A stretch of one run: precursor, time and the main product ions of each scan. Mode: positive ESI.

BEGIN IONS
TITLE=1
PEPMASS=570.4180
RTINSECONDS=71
570.420 100
184.073 85
227.199 62
185.075 34
553.394 27
186.073 20
552.343 15
553.238 11
509.213 7
496.207 6
479.344 6
479.369 5
511.254 5
367.196 4
125.002 4
89.058 4
509.186 4
END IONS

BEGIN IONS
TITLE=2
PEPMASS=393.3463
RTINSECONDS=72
376.259 100
393.347 23
320.255 7
END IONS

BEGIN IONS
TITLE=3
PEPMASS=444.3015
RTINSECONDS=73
399.251 100
427.310 42
315.177 30
199.072 17
347.311 16
299.155 15
426.371 9
209.123 8
364.353 7
133.085 7
217.963 6
121.064 5
100.114 5
315.248 5
299.184 4
END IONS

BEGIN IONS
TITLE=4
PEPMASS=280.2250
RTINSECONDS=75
150.026 100
149.024 96
280.221 54
98.976 45
160.039 30
206.089 26
159.032 24
159.999 15
158.999 14
202.053 14
220.098 11
99.977 9
263.153 8
252.169 8
113.060 7
121.026 7
174.057 7
137.032 7
201.040 7
122.029 7
197.134 6
57.073 6
201.053 5
196.108 5
168.043 5
238.159 5
220.057 5
205.083 4
220.019 4
END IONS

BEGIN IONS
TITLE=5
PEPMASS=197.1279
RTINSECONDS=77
113.035 100
113.952 77
155.081 56
155.114 43
155.977 36
137.905 25
152.928 13
137.074 12
114.947 11
113.078 11
72.047 9
70.969 9
141.087 6
END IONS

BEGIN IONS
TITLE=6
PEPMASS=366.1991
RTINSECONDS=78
279.094 100
88.113 66
366.203 31
331.262 15
272.256 13
201.046 11
282.178 8
349.276 5
348.282 5
349.259 5
END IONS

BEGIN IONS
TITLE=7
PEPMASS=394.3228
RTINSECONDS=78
377.265 100
227.199 44
377.320 14
195.121 11
303.187 6
88.114 6
195.137 6
294.189 5
229.929 5
END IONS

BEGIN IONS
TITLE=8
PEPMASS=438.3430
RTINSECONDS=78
227.201 100
438.340 41
421.311 37
239.150 24
421.342 16
133.085 5
377.998 5
END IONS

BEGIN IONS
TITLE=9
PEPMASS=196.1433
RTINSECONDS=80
113.951 100
154.977 96
196.146 31
112.052 24
154.098 16
69.963 16
179.091 14
71.941 10
54.939 7
131.961 6
73.032 5
END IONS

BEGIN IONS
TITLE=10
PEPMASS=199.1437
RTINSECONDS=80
199.144 100
157.976 63
98.975 37
157.094 31
180.978 17
98.963 17
140.001 15
129.103 14
158.015 13
57.937 11
181.034 10
113.982 8
101.062 8
116.950 7
97.989 7
115.052 6
96.995 6
157.142 6
138.966 5
54.992 5
153.076 5
85.948 4
114.038 4
127.086 3
87.060 3
98.065 3
155.095 3
73.045 3
END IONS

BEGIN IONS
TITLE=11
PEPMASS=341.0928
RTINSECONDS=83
341.094 100
174.969 12
229.042 11
91.051 4
304.904 4
296.963 4
165.070 4
254.187 4
133.003 4
221.010 3
152.062 3
167.085 3
88.110 3
144.102 3
322.981 3
229.032 2
228.094 2
88.119 2
153.017 2
153.069 2
209.082 2
253.144 1
102.126 1
123.112 1
END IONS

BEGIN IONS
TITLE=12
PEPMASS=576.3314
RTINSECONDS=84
576.332 100
88.114 33
496.419 28
479.392 13
533.227 4
435.253 3
285.280 2
559.392 2
133.085 2
496.457 2
559.372 2
574.490 2
413.276 2
283.170 2
END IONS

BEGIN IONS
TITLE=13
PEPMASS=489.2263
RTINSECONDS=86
489.227 100
392.352 35
105.069 24
472.327 13
369.170 12
409.376 10
249.110 9
383.146 7
428.908 6
119.046 5
368.943 4
197.052 4
177.118 4
227.060 4
229.074 3
429.095 3
384.919 3
59.069 2
END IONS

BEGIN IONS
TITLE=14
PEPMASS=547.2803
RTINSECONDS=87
547.278 100
530.378 88
404.239 16
59.063 12
184.075 9
292.231 8
133.086 7
383.135 6
529.362 6
403.221 6
291.232 5
89.059 5
336.264 4
403.240 4
210.117 4
165.088 4
END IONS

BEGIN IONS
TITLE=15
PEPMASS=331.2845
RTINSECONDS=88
314.144 100
98.985 75
149.022 58
91.054 49
150.025 44
252.997 44
176.990 27
281.245 25
92.058 23
206.089 21
205.081 20
296.264 17
314.212 12
174.989 12
88.114 12
211.066 11
59.063 11
254.995 9
271.053 8
271.951 7
296.227 7
183.087 6
313.140 5
248.060 5
271.135 5
245.223 4
END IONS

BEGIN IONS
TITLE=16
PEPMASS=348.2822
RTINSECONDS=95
348.284 100
330.997 82
98.985 50
331.281 45
176.987 28
281.245 22
88.114 19
174.991 19
313.279 16
331.251 15
245.243 15
252.997 15
254.985 12
113.062 11
69.070 6
97.103 6
147.109 6
137.141 6
80.974 4
313.239 4
67.056 4
255.003 4
239.234 4
228.966 4
229.182 4
57.074 4
85.098 3
331.167 3
END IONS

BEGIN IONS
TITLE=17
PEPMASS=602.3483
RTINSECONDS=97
602.345 100
503.231 11
100.113 10
585.448 8
503.251 6
383.182 6
585.336 5
416.261 4
540.163 4
419.280 3
249.111 3
544.321 3
367.187 3
480.206 2
119.087 2
543.258 1
293.093 1
464.980 1
498.146 1
427.207 1
59.063 1
591.925 1
485.266 1
369.169 1
119.091 1
105.067 1
83.084 1
END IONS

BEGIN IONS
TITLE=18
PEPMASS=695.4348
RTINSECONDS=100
367.192 100
580.526 64
580.544 35
580.565 22
478.359 16
598.485 13
184.069 11
678.468 9
581.466 7
678.428 5
651.186 5
END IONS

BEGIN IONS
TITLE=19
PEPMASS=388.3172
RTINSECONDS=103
371.315 100
388.321 68
371.226 57
59.063 41
129.055 39
88.115 34
328.214 30
301.296 26
133.087 20
111.046 17
147.069 15
101.061 13
300.287 13
241.189 13
102.129 13
328.081 12
259.188 11
100.109 10
55.059 9
268.012 8
89.061 7
327.076 7
59.075 7
269.246 7
312.112 7
371.279 6
269.261 5
318.232 5
123.080 5
71.086 5
283.167 5
328.233 5
241.165 5
193.065 4
END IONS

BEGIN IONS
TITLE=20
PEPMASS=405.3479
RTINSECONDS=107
405.346 100
332.260 29
345.196 21
343.189 6
123.117 4
266.206 3
344.200 3
241.027 2
59.067 2
END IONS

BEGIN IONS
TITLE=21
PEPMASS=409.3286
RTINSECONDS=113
409.327 100
392.288 43
149.023 42
165.089 34
150.024 26
288.949 23
321.236 22
335.263 19
177.087 14
349.254 13
289.067 12
169.082 11
392.354 10
326.167 9
163.077 9
373.307 7
233.142 5
215.140 5
177.109 5
168.054 4
113.129 4
391.194 3
391.325 3
89.117 3
88.108 3
280.159 3
57.073 3
199.157 2
101.117 2
END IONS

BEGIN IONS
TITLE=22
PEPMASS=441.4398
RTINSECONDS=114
88.114 100
441.443 98
367.192 61
319.193 25
383.304 20
323.225 18
59.063 13
102.127 10
381.111 9
340.161 9
439.847 8
100.115 7
181.082 6
439.869 5
424.358 5
423.315 5
383.318 5
END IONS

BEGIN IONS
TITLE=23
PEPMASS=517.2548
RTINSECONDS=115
517.258 100
458.297 47
119.087 24
133.066 8
457.296 7
397.171 6
457.008 6
383.177 5
328.295 4
115.056 4
397.265 4
396.924 4
414.269 3
456.915 3
104.115 2
280.178 2
255.111 2
456.934 2
438.908 2
END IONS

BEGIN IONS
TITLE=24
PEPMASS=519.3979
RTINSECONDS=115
519.398 100
88.113 18
460.250 10
382.156 8
399.179 6
459.245 4
320.228 3
59.063 3
458.787 3
228.201 3
123.121 2
119.085 2
460.223 2
262.983 2
483.216 1
407.373 1
398.967 1
256.962 1
59.070 1
END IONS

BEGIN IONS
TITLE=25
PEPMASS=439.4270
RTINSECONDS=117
439.423 100
88.113 55
422.356 37
267.287 30
421.293 21
319.197 20
240.154 13
285.301 13
239.146 12
59.063 7
327.289 7
365.262 7
133.085 5
89.062 5
352.326 5
379.205 5
214.954 4
381.220 4
100.110 4
352.312 3
169.029 3
422.393 3
177.109 3
284.299 3
237.128 3
102.133 3
335.302 3
437.909 3
266.281 3
195.099 3
256.962 2
178.113 2
END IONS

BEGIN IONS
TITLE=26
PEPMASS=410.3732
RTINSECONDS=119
410.373 100
59.063 31
375.253 7
393.323 6
132.137 4
336.253 3
335.272 2
309.137 2
199.069 2
100.107 2
352.179 2
393.286 1
93.070 1
END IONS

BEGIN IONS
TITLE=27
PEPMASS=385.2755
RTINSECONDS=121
59.064 100
324.983 61
88.115 45
311.240 26
265.029 24
102.127 22
367.271 19
325.131 17
133.100 17
269.226 16
267.213 16
264.954 16
100.108 10
293.230 8
289.940 8
286.270 8
109.100 8
201.171 7
END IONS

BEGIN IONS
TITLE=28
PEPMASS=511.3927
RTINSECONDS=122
184.073 100
493.348 58
185.076 30
104.107 21
124.999 6
328.291 6
105.110 6
END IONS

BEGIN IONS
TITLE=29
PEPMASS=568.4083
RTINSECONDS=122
510.355 100
568.407 18
184.073 12
492.344 5
END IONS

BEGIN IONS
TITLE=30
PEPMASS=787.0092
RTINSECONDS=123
532.339 100
473.265 28
787.016 24
104.107 5
END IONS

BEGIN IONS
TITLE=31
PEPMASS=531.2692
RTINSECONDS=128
531.271 100
119.085 31
397.197 7
133.065 6
275.278 5
411.179 5
274.276 4
263.128 4
307.117 4
277.215 2
471.262 2
458.365 2
132.141 2
295.193 2
243.104 2
261.112 2
275.149 2
91.055 1
471.161 1
411.243 1
514.275 1
367.192 1
471.175 1
471.232 1
392.253 1
390.285 1
END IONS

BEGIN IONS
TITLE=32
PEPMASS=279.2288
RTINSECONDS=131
149.022 100
98.976 78
159.032 56
201.045 51
158.996 43
219.055 20
219.089 15
205.082 10
121.027 5
219.017 5
173.052 5
END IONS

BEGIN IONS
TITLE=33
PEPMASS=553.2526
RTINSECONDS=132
553.250 100
296.196 22
297.194 14
295.197 12
297.216 4
452.165 3
512.242 3
313.195 3
493.243 2
373.160 2
535.453 2
433.112 1
433.135 1
493.355 1
END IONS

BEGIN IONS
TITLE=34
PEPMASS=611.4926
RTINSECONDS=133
551.432 100
295.194 98
355.215 4
313.203 4
END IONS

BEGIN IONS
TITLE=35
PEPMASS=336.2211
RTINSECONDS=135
295.194 100
336.218 12
END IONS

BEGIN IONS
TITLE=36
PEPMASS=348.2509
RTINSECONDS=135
348.250 100
331.003 27
98.986 17
176.990 12
119.086 8
174.993 7
313.227 6
254.999 6
313.264 5
276.888 4
264.146 4
331.185 4
252.998 4
219.133 3
241.087 2
101.063 2
331.237 2
253.133 2
210.961 2
109.068 2
181.069 1
331.198 1
141.090 1
313.159 1
113.058 1
239.228 1
219.127 1
END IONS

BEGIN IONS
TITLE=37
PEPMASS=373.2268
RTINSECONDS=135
295.192 100
284.266 61
355.221 18
283.259 16
356.125 9
313.173 7
356.111 6
271.940 6
332.192 5
261.134 4
END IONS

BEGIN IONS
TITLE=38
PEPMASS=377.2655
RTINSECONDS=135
377.266 100
256.964 97
295.195 46
317.020 21
336.227 9
319.196 4
214.955 4
END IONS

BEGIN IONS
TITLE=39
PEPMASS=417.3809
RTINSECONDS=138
417.380 100
297.195 13
296.199 7
88.112 5
295.196 4
89.115 4
279.220 4
399.345 3
299.190 3
335.123 3
284.275 3
283.264 3
357.225 2
400.348 2
59.064 2
298.283 2
399.329 2
297.288 2
356.217 1
332.195 1
297.004 1
339.227 1
213.114 1
376.190 1
357.199 1
335.141 1
325.119 1
320.304 1
256.200 1
132.108 1
400.227 1
400.252 1
357.150 1
339.281 1
148.899 1
321.216 1
END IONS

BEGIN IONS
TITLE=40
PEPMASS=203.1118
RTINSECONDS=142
101.010 100
143.057 89
83.000 77
203.108 53
151.069 43
168.097 31
142.979 21
99.042 17
161.063 17
157.101 16
161.102 11
143.996 5
102.127 4
END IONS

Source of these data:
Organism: Mus musculus
Health: diabetic
Enos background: +/+
Genotype: db/db
Material: retina
Data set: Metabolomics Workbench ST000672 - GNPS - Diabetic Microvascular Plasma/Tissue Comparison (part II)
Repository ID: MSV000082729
